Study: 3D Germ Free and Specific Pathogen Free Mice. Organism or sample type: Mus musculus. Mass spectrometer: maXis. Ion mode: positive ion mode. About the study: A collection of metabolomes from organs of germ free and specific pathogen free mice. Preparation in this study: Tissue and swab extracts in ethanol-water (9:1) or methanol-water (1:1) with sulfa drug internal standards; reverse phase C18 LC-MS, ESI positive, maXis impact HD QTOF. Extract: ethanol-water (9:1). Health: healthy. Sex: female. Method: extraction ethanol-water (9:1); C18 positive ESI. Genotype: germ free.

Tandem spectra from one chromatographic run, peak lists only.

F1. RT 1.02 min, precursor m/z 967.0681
ProductMz:
922.0093 923.0041 321.0784 284.1377 743.5280 656.7980 924.0082 453.1064 767.9602 365.1125 637.7025 735.5173 922.1362 382.0878
norm. int.:
100 12 11 11 10 8 8 8 7 7 7 7 7 7

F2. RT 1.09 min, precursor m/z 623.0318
ProductMz:
623.0402 540.0111 354.0329 167.0343 292.9200 332.0705 280.9471 279.0544 413.9870 292.9642 326.8857 229.9195 379.8533 454.9027
norm. int.:
100 93 72 63 60 56 50 49 49 48 48 46 42 41

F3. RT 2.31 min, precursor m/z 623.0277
ProductMz:
540.0089 344.6917 623.0245 363.8802 344.9168 393.9594 477.9850 267.9365 359.9700 558.0146 404.9398 512.9601 454.7913 401.2044
norm. int.:
100 64 61 55 54 53 50 48 46 46 45 45 44 43

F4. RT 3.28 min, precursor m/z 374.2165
ProductMz:
243.0881 243.1433 251.1397 129.1027 84.0866 98.0699 120.0843 281.2069 201.0792 216.0755 136.0777 152.0763 231.1448 371.2170
norm. int.:
100 21 17 15 13 13 11 11 11 11 11 11 11 11

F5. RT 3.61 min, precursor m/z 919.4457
ProductMz:
325.1161 911.4846 138.0580 785.3271 185.1062 632.3729 736.1916 310.1772 836.9410 244.1267 764.1642 790.9300 696.7996 648.8143
norm. int.:
100 93 91 87 84 82 81 78 78 75 75 75 73 72

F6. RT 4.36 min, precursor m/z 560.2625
ProductMz:
560.2601 251.1282 204.8198 338.2531 487.5013 181.0771 249.2374 462.2750 110.0628 246.0717 481.7163 558.2473 475.2376 185.0980
norm. int.:
100 38 20 20 20 19 19 18 17 17 17 17 16 16

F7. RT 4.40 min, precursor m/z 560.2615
ProductMz:
560.2622 354.0471 184.0759 355.2650 520.5063 553.1989 536.2447 196.0650 521.2352 558.2584 133.1073 159.1097 238.1689 155.1134
norm. int.:
100 17 15 14 14 13 13 13 13 13 13 13 13 12

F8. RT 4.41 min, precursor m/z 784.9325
ProductMz:
480.2763 538.2786 498.2880 462.2668 481.2768 539.2834 516.3007 499.2863 482.2768 533.3218 126.0216 534.3343 540.2805 500.2820
norm. int.:
100 74 25 22 21 21 14 14 13 11 11 10 9 8

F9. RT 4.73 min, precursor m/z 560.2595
ProductMz:
560.2596 148.0076 462.2657 523.2629 518.2098 165.0566 111.0911 464.2726 554.2466 210.1595 150.0007 177.1292 335.1233 107.0865
norm. int.:
100 15 12 11 10 9 9 9 9 8 8 8 8 8

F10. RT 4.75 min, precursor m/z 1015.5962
ProductMz:
462.2657 480.2753 498.2869 516.2978 463.2705 481.2783 499.2845 482.2840 500.2956 498.3550 464.2737 480.3233 337.2525 517.2938
norm. int.:
100 77 72 35 31 31 26 14 13 12 12 11 11 11

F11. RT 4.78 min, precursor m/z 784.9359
ProductMz:
538.2798 480.2777 462.2661 498.2849 539.2814 516.2936 463.2684 520.2666 499.2897 555.2474 540.2842 464.2692 270.8832 554.2363
norm. int.:
100 43 34 30 28 17 16 16 15 13 13 12 9 9

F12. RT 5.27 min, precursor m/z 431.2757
ProductMz:
431.2766 429.2019 145.1042 215.1104 199.1473 195.1228 393.1868 145.0434 183.0807 194.1301 133.0655 401.1095 163.1114 217.0506
norm. int.:
100 14 14 14 13 13 13 13 13 13 12 12 12 12

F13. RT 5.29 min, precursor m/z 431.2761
ProductMz:
431.2769 162.0596 429.2253 133.1029 125.1086 228.9317 209.9149 282.8558 127.0817 411.2208 227.1847 119.0845 246.1559 319.2361
norm. int.:
100 13 13 12 11 11 11 11 10 9 9 9 9 9

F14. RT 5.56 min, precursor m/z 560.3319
ProductMz:
184.0753 185.0767 395.3272 125.0685 86.1070 218.9200 224.0883 221.0161 184.1149 383.1803 413.3358 342.3894 502.5735 136.0729
norm. int.:
100 24 15 9 9 9 9 8 8 8 8 7 7 7

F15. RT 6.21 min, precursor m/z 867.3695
ProductMz:
453.1654 454.1693 437.1899 455.1659 324.1846 104.1075 473.7003 454.2522 584.9822 407.2195 452.9116 623.0891 323.1833 267.1435
norm. int.:
100 54 11 8 5 5 5 4 4 4 4 4 4 4

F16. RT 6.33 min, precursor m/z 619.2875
ProductMz:
283.0166 337.2718 505.2317 361.2720 338.2726 362.2832 543.3242 374.2378 288.2983 616.1730 419.1929 135.1150 137.1373 175.1197
norm. int.:
100 44 33 27 26 22 18 17 17 17 15 15 15 15

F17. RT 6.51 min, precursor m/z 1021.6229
ProductMz:
520.3387 184.0755 521.3434 522.3450 542.3210 385.2742 185.0796 361.2748 544.3280 483.2590 566.3170 524.2737 503.3322 519.3357
norm. int.:
100 41 31 7 4 3 2 2 2 2 2 2 1 1

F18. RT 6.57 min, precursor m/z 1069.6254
ProductMz:
544.3384 568.3403 184.0757 548.2762 569.3392 545.3402 543.3256 566.3213 542.3233 520.3398 502.2938 590.3231 546.3521 521.3485
norm. int.:
100 83 38 37 24 23 21 21 18 15 14 12 11 10

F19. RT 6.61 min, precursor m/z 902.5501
ProductMz:
542.3206 590.3191 543.3218 104.1101 566.3203 483.2497 568.3304 531.2493 542.3922 591.3229 520.3361 400.2540 507.2436 86.1016
norm. int.:
100 49 41 31 30 18 17 16 12 10 10 9 9 8

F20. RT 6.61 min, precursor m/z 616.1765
ProductMz:
616.1765 557.1620 558.1613 184.0711 102.0743 584.6989 385.2183 484.2633 117.0907 304.1537 604.8019 239.0351 303.0799 338.2970
norm. int.:
100 42 17 12 9 9 9 9 9 8 8 8 8 8

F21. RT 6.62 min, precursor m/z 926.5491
ProductMz:
590.3193 566.3201 104.1104 591.3246 567.3239 531.2446 507.2407 542.3187 923.0152 235.9628 508.2475 521.3468 532.2489 607.2981
norm. int.:
100 96 54 40 28 25 21 16 16 12 11 10 10 10

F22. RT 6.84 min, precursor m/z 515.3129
ProductMz:
459.2477 104.1118 460.2504 146.9839 313.2767 478.3310 345.1612 459.8892 105.1136 141.9481 231.0873 300.0630 140.0750 85.1103
norm. int.:
100 30 12 8 7 4 3 3 3 3 3 3 3 2

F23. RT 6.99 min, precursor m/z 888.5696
ProductMz:
544.3373 545.3413 104.1110 485.2621 546.3448 146.9816 397.2844 359.2465 545.3928 681.3171 483.2484 103.9139 559.1574 576.2740
norm. int.:
100 26 23 20 5 5 5 5 5 5 5 4 4 4

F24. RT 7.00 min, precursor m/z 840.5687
ProductMz:
544.3366 545.3428 485.2667 486.2687 104.1098 616.1614 184.0737 539.3219 345.0979 531.0674 826.4606 87.0502 185.0871 411.6880
norm. int.:
100 24 17 13 11 9 8 8 7 7 7 7 7 7

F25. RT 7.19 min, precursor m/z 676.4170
ProductMz:
184.0751 421.2313 335.1845 335.2595 343.2231 349.2395 159.1327 333.2437 477.1989 351.2653 419.0989 134.1048 340.2416 152.0396
norm. int.:
100 14 13 13 12 12 11 10 10 10 10 9 9 9

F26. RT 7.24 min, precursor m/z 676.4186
ProductMz:
184.0751 349.2357 350.2369 185.0777 351.2447 676.4199 184.8577 658.4709 142.0264 331.2329 345.2021 119.0498 236.9869 335.2517
norm. int.:
100 81 38 23 15 15 13 12 11 10 10 10 10 10

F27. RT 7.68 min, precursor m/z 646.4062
ProductMz:
184.0762 347.2181 343.2257 321.2388 346.2743 349.2732 646.4017 319.2238 502.3163 314.7809 375.2806 95.0931 345.2323 125.1399
norm. int.:
100 50 34 31 23 14 14 13 13 12 12 12 12 12

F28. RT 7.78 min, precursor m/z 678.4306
ProductMz:
184.0743 377.2689 347.2629 233.0832 87.0542 224.1631 331.1007 185.0780 91.0606 335.1933 349.2100 352.2440 598.3769 331.2259
norm. int.:
100 19 19 18 16 16 15 15 14 14 14 14 14 13

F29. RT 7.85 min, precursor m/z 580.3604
ProductMz:
439.3386 307.1908 440.3453 298.2422 301.1438 297.2404 314.1078 163.0052 311.2591 267.2906 285.1244 445.2883 283.1241 378.7584
norm. int.:
100 23 19 19 18 16 15 14 14 13 13 13 13 13

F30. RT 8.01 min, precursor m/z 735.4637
ProductMz:
425.2127 426.2181 184.0766 357.1983 365.1910 427.2179 425.2896 733.4016 333.2402 377.2667 53.9760 331.2202 358.2328 377.3286
norm. int.:
100 28 23 8 7 7 7 6 6 5 4 4 4 4

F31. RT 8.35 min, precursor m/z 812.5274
ProductMz:
184.0743 627.5286 809.5826 812.5341 384.2516 399.2528 637.4869 336.2238 627.4590 431.2390 183.9398 570.1452 808.6439 160.1297
norm. int.:
100 14 12 12 10 10 9 9 9 9 9 9 8 8

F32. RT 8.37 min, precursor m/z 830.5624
ProductMz:
184.0758 830.5574 828.5580 689.6515 125.0084 647.5049 86.1036 690.6333 543.0046 399.1740 245.0599 320.2961 424.1852 135.0065
norm. int.:
100 16 10 8 7 7 6 6 6 6 6 6 6 6

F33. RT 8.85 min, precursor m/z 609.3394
ProductMz:
609.3389 548.3680 307.2228 181.0827 333.2671 253.1474 319.2577 215.1048 312.1656 324.1243 365.1678 436.2318 488.2966 203.0657
norm. int.:
100 13 10 9 9 9 9 9 9 8 8 8 8 8

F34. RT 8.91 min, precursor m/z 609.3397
ProductMz:
609.3421 284.2719 259.0963 283.2612 125.0999 333.1838 210.1572 326.2429 335.2588 140.0694 443.3521 511.3064 121.1060 259.1219
norm. int.:
100 25 23 20 16 15 14 14 14 14 14 14 13 13

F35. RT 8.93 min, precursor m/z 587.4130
ProductMz:
587.4103 421.2538 177.1290 284.2690 305.2141 210.1199 202.9923 241.2597 299.1793 291.2218 299.1140 357.2160 221.0847 105.0582
norm. int.:
100 36 18 15 14 13 12 12 11 11 11 10 10 10

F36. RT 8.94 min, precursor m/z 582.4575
ProductMz:
283.2623 283.2909 421.2585 579.3510 177.1113 284.2719 367.2197 309.1808 453.2174 497.3539 387.1460 440.1854 243.1964 363.2824
norm. int.:
100 27 25 21 20 19 19 18 16 15 14 14 14 13

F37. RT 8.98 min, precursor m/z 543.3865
ProductMz:
543.3842 140.0740 247.1394 313.2024 429.1569 259.0864 345.1355 343.2694 111.0599 233.1832 540.5377 184.0749 261.1842 328.8508
norm. int.:
100 14 14 14 14 14 14 13 13 13 13 12 12 12

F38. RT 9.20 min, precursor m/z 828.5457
ProductMz:
184.0741 769.4683 826.5125 826.4562 771.4941 686.4468 343.3543 448.3411 598.0557 427.1827 733.4280 240.1277 649.5189 185.0809
norm. int.:
100 18 13 11 10 9 9 9 8 8 8 7 7 7

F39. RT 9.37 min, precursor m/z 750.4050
ProductMz:
709.3781 184.0743 710.3840 711.3824 712.3853 127.1512 385.2716 97.0569 611.4886 711.4423 184.1016 109.1078 123.0804 157.1105
norm. int.:
100 77 54 47 29 22 17 16 16 15 15 13 13 13

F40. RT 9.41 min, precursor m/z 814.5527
ProductMz:
184.0750 341.3025 537.3950 771.4838 164.0113 673.5032 627.5295 86.1033 185.0762 628.5367 508.2915 810.6179 318.2209 796.5366
norm. int.:
100 14 11 9 9 9 7 7 7 7 6 6 6 6

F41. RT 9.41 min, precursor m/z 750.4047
ProductMz:
711.3779 709.3792 710.3751 184.0741 712.3819 361.2614 709.4916 611.5042 385.2678 613.5410 291.2324 107.0890 711.1870 221.1609
norm. int.:
100 87 64 29 26 22 21 20 19 19 16 15 15 14

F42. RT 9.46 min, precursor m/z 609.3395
ProductMz:
609.3405 135.1174 306.1950 187.0808 283.1108 210.1085 351.2863 466.2082 241.1086 349.2699 568.3111 123.1292 302.1472 329.1653
norm. int.:
100 18 17 15 15 15 15 15 14 14 14 14 14 13

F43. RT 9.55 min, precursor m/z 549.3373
ProductMz:
185.0805 139.0789 183.0652 265.0715 167.0737 491.3297 549.3392 434.2448 546.3564 140.0856 379.2914 95.0891 501.3488 123.0847
norm. int.:
100 63 40 37 36 30 28 24 23 22 22 22 22 21

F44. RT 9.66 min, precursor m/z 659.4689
ProductMz:
659.4643 175.0851 311.2934 223.0955 177.1135 144.0779 299.1167 225.0206 291.1974 483.0348 591.4039 268.1713 307.1109 470.3060
norm. int.:
100 12 12 11 11 11 10 10 10 9 9 9 9 9

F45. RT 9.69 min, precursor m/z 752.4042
ProductMz:
184.0745 709.3802 710.3785 711.3783 712.3818 713.3846 146.9817 385.2693 361.2755 381.3381 184.1203 417.2365 173.0264 93.0782
norm. int.:
100 62 54 33 23 13 11 10 8 7 6 6 6 6

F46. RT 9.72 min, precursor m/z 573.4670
ProductMz:
571.4172 350.8466 192.0699 345.2801 221.0420 85.0683 337.2055 125.0844 262.7891 525.3698 175.1039 441.3665 487.7791 143.0208
norm. int.:
100 12 11 10 10 10 10 9 9 9 8 8 8 8

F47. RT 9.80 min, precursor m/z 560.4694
ProductMz:
500.3682 388.2483 254.1386 501.3703 197.0822 448.2663 558.3741 386.2363 305.1691 236.1283 447.2552 190.1252 560.4769 203.0712
norm. int.:
100 66 57 45 40 35 35 31 30 30 29 28 22 21

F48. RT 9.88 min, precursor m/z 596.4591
ProductMz:
537.3944 538.3971 511.3950 539.3967 109.0329 304.1569 513.4019 594.4869 538.1501 181.1331 195.1255 251.1205 538.5745 277.1512
norm. int.:
100 21 20 16 16 15 15 15 14 14 14 14 14 13

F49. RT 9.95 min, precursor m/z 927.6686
ProductMz:
537.3923 538.3998 539.3962 413.2663 305.9786 923.0086 540.3951 537.8092 530.7335 507.1516 86.1052 414.2682 865.6956 184.0720
norm. int.:
100 48 31 12 9 9 8 8 8 7 7 6 6 6

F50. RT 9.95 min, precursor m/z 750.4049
ProductMz:
709.3792 710.3813 711.3786 712.3799 413.2633 709.4901 184.0718 359.2104 385.2780 361.2690 361.3118 361.2032 449.3146 205.1271
norm. int.:
100 61 39 20 10 10 9 9 8 8 7 6 6 6

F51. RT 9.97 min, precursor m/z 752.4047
ProductMz:
709.3784 711.3774 710.3807 184.0744 712.3789 184.1121 713.3807 85.1102 613.5472 748.5718 428.3700 597.4955 161.1573 301.1448
norm. int.:
100 43 39 37 16 11 9 9 7 7 7 7 7 6

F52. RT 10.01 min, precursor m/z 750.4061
ProductMz:
709.3842 710.3835 711.3832 712.3839 184.0791 746.5016 747.5154 747.8328 135.0736 277.1689 285.1313 245.1161 413.2721 605.5521
norm. int.:
100 65 38 19 13 11 7 6 6 5 5 5 5 5

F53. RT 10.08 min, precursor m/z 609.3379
ProductMz:
609.3380 337.1821 323.1708 286.1565 296.3318 282.2846 208.1418 255.1245 185.0711 137.1021 520.5870 105.0722 184.0719 303.1873
norm. int.:
100 16 15 13 13 12 12 12 11 11 11 10 10 10

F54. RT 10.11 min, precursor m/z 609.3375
ProductMz:
609.3383 235.1294 276.1604 258.1441 606.6896 282.3182 336.1808 199.0185 430.1419 51.9253 501.3273 322.1658 383.1948 435.2899
norm. int.:
100 24 23 19 17 17 17 15 15 14 14 14 14 14

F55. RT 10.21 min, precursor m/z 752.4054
ProductMz:
709.3786 184.0751 712.3800 711.3795 710.3860 386.2795 146.9843 287.0740 83.0925 549.0002 251.1233 643.5493 233.1741 413.2754
norm. int.:
100 85 34 31 27 24 18 14 13 13 12 12 12 12

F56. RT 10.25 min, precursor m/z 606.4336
ProductMz:
322.1657 276.1576 282.3160 304.1566 264.1661 434.2874 323.1690 207.0990 606.4354 258.1495 100.0700 604.3956 109.0081 457.3984
norm. int.:
100 42 40 35 26 26 24 23 23 23 15 15 14 14

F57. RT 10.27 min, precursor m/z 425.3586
ProductMz:
425.3563 423.1288 324.3245 399.7723 239.0962 94.0798 109.1076 324.3477 140.0831 123.0404 197.0738 249.2181 93.0761 151.1532
norm. int.:
100 19 17 11 11 10 10 9 9 9 9 8 8 8

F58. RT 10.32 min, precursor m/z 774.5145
ProductMz:
774.5115 184.0748 185.0751 334.1593 772.4920 771.5180 714.4940 772.5504 131.0539 49.0085 104.9908 184.1070 314.9991 772.0371
norm. int.:
100 95 27 24 21 20 20 18 17 17 17 17 17 16

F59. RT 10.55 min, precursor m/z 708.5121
ProductMz:
551.3275 663.4537 607.3911 495.2669 664.4563 608.3951 552.3304 496.2700 439.1989 665.4594 609.3986 553.3364 687.4737 440.2104
norm. int.:
100 90 85 54 53 36 35 18 15 14 11 10 5 4

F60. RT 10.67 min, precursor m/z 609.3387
ProductMz:
609.3366 607.4127 307.2086 357.1890 424.1270 421.0378 559.5154 284.8217 471.1558 592.6568 295.0533 130.1043 607.5219 240.1397
norm. int.:
100 16 15 14 14 14 12 12 12 12 12 12 12 11

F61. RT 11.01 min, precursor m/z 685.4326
ProductMz:
685.4352 296.1848 155.1163 525.3077 183.0648 523.3914 164.0879 206.9420 321.2747 171.0530 291.2180 333.1981 237.1827 289.0916
norm. int.:
100 20 15 15 15 14 13 13 13 13 13 12 12 12

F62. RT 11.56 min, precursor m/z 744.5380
ProductMz:
744.5329 269.0983 271.1123 601.5203 274.9190 141.0873 570.4772 147.0083 229.1574 599.4922 175.0957 309.1512 520.2850 234.1767
norm. int.:
100 21 20 17 17 16 16 15 15 14 14 14 14 14

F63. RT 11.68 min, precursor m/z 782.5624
ProductMz:
184.0752 185.0750 780.5610 215.1659 305.1265 434.9246 615.2349 287.1547 530.9902 443.2384 281.1402 86.9502 185.9916 261.1670
norm. int.:
100 21 18 15 14 14 13 13 13 13 12 12 12 12

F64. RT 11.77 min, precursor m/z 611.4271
ProductMz:
609.3381 282.3155 609.6696 611.4268 283.3262 520.5760 159.0802 355.1825 608.6714 221.1408 355.2426 563.4402 211.0949 288.9636
norm. int.:
100 55 24 23 21 18 18 16 16 15 15 15 14 14

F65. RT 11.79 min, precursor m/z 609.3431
ProductMz:
609.3420 282.3150 520.5791 521.6079 94.0767 183.0790 221.0469 495.0999 135.0854 521.5737 461.4360 255.1226 365.1769 495.5733
norm. int.:
100 41 21 17 15 14 14 13 12 12 12 12 12 12

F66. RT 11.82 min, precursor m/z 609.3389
ProductMz:
609.3398 492.5418 282.3113 87.0857 493.5378 215.1457 581.4213 503.2563 198.8727 241.0650 539.2216 415.3108 225.1790 294.9397
norm. int.:
100 23 21 20 20 19 19 18 18 18 18 17 17 17

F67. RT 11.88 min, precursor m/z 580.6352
ProductMz:
254.2846 282.3145 492.5476 493.5441 578.6601 580.6273 196.8647 111.1225 156.1972 166.0873 492.3892 283.3188 319.2322 338.3812
norm. int.:
100 66 31 23 17 16 15 14 14 14 13 12 12 12

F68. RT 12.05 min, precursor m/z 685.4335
ProductMz:
685.4320 305.6810 190.9005 546.4877 642.5812 683.4314 111.1436 278.0524 337.1792 415.2779 149.1101 394.2992 321.0785 287.1715
norm. int.:
100 12 9 9 9 9 9 9 9 9 9 9 8 8

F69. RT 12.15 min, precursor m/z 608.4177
ProductMz:
608.4166 283.3190 135.0015 282.3109 376.8254 520.5704 214.0068 184.0717 270.3174 524.4189 296.1605 455.4156 223.0925 344.6773
norm. int.:
100 19 17 15 14 14 12 12 12 11 11 11 11 11

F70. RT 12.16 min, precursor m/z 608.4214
ProductMz:
608.4227 606.4778 605.4641 538.8311 292.1799 82.9480 177.1382 114.0696 573.5795 251.0210 227.0090 69.0121 282.3164 283.1213
norm. int.:
100 19 18 13 13 13 11 11 11 11 10 10 10 10

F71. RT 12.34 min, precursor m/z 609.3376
ProductMz:
609.3331 282.3118 296.3287 607.4201 162.9969 268.3075 545.2975 556.3120 352.3882 148.9811 213.1350 314.3389 553.0816 541.2342
norm. int.:
100 27 15 14 12 12 11 11 10 10 10 10 10 10

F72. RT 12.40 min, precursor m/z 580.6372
ProductMz:
282.3115 254.2825 492.5457 255.2865 510.5552 580.6334 115.0793 493.5464 397.1685 451.5012 132.8869 355.1955 494.5957 135.0033
norm. int.:
100 49 40 21 20 20 19 19 18 18 16 15 15 15

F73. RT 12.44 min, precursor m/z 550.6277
ProductMz:
550.6242 282.3091 254.2819 193.0238 465.5246 128.9483 268.3048 209.0992 362.3581 264.2147 349.3431 464.5154 299.1683 226.2542
norm. int.:
100 41 19 18 17 16 14 14 13 13 13 13 13 12

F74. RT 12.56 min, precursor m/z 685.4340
ProductMz:
685.4350 439.1969 167.1334 286.1116 199.0409 167.0600 198.0997 329.2980 324.9872 331.1255 349.0277 419.3185 291.0959 367.1609
norm. int.:
100 21 18 18 15 15 14 14 14 14 13 13 13 13

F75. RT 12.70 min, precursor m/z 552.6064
ProductMz:
550.6244 254.2826 282.3194 150.9949 255.2912 133.0884 251.1242 520.5721 492.5933 421.2790 220.8717 394.8761 235.1270 245.1126
norm. int.:
100 40 22 15 13 13 12 12 11 11 11 10 10 10

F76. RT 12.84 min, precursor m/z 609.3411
ProductMz:
609.3457 282.3146 520.5909 283.3176 381.2702 384.2141 421.2314 476.2067 521.5829 184.9935 299.0734 317.1915 145.0297 595.4453
norm. int.:
100 29 22 18 16 14 14 14 14 14 14 14 13 13

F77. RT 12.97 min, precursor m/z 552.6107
ProductMz:
550.6307 254.2840 550.6829 283.3267 357.2307 282.3181 173.0847 288.9236 107.0521 436.1128 214.9860 274.9761 355.1608 277.1460
norm. int.:
100 37 29 24 20 19 18 17 15 15 15 15 15 15

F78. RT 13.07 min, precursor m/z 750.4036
ProductMz:
709.3765 710.3735 711.3778 712.3723 711.4861 190.1286 149.1312 274.9604 226.9483 265.1092 181.0468 267.9617 421.6885 611.2052
norm. int.:
100 44 33 32 17 14 11 11 11 11 10 10 10 10

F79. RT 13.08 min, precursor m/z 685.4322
ProductMz:
685.4280 683.5662 683.5204 468.8178 230.9804 609.3735 241.0728 221.1097 167.1053 192.9677 439.9321 270.0221 303.1511 553.2952
norm. int.:
100 19 15 15 13 13 13 12 12 12 11 11 11 11

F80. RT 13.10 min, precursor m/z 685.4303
ProductMz:
685.4316 683.5307 199.0006 152.9741 683.3609 644.3785 257.0064 347.2975 239.0096 124.0941 683.5873 287.8376 409.2020 148.9881
norm. int.:
100 20 16 16 15 14 14 14 14 13 13 12 12 12

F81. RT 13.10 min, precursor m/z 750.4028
ProductMz:
709.3788 711.3732 710.3773 713.3701 126.8572 91.0600 712.3748 151.1113 314.9376 462.9743 695.3491 133.0679 208.8871 217.0849
norm. int.:
100 52 30 11 10 10 10 10 9 9 9 9 9 9

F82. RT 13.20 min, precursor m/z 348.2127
ProductMz:
230.1412 148.0888 189.1138 152.0638 226.9598 292.1545 202.0497 346.2659 166.0983 205.1583 245.1276 137.1089 137.0842 220.1274
norm. int.:
100 56 13 13 12 12 12 12 11 11 11 10 10 10

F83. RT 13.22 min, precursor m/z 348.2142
ProductMz:
230.1416 148.0894 158.0714 108.0908 191.1067 66.0007 100.0821 281.1438 189.0924 248.1538 149.0957 292.1313 166.1029 115.0436
norm. int.:
100 32 12 11 11 11 11 10 10 9 9 9 9 9

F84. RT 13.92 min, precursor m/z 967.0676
ProductMz:
922.0086 923.0062 921.5826 751.7141 140.0692 848.0767 770.8882 930.4747 766.5398 775.9022 337.9352 794.5958 921.6852 225.1310
norm. int.:
100 22 11 8 8 8 7 7 7 7 7 7 7 6
